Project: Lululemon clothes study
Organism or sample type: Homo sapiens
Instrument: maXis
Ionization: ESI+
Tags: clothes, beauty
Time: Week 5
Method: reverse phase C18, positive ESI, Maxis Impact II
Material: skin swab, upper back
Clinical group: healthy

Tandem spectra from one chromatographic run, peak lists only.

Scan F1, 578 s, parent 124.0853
111.0969	8
124.0868	100

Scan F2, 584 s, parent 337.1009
184.8749	11
217.9839	8
218.9199	10
220.0647	10
335.2163	19
335.2491	13
335.2747	9
337.1056	100

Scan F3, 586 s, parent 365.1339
80.9485	13
140.0673	9
158.9591	28
196.8609	9
200.1014	9
206.9023	16
226.9478	19
296.8737	7
307.1243	15
328.2015	16
363.2226	15
365.1354	100

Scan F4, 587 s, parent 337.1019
125.0927	14
150.9207	8
269.0409	6
275.1575	6
279.0061	10
284.7469	6
316.9778	8
318.1773	13
321.2717	9
335.3109	9
337.1056	100

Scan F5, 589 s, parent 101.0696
101.0699	100
101.1053	16

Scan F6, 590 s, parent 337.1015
233.0180	3
260.9911	14
267.1202	12
335.1977	12
337.1062	100

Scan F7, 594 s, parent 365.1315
80.9471	25
105.0355	11
158.9614	8
185.8941	12
197.1318	9
198.8579	8
219.1347	10
226.9469	11
253.8752	6
299.1183	10
316.9810	6
318.9909	8
329.2771	6
349.1995	8
363.0856	8
363.2184	6
365.1327	100

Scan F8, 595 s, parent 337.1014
242.8473	13
261.9118	11
270.9712	12
294.9960	7
335.1902	10
335.2193	19
337.1046	100

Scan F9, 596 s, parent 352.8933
255.0823	16
302.8322	100
318.1271	53
351.2006	47

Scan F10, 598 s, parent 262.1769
91.9165	21
205.1240	79
220.1794	68
220.9454	93
221.1527	68
227.1455	86
243.8942	100

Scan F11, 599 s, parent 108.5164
74.9365	93
78.0718	42
88.0403	93
90.9472	40
98.0094	84
98.9461	33
98.9640	100

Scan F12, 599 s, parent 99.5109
76.9339	47
79.0153	64
84.9474	55
87.9936	56
89.0015	53
91.0023	21
93.9495	20
96.0107	36
97.0090	100
97.0281	50
98.0074	45
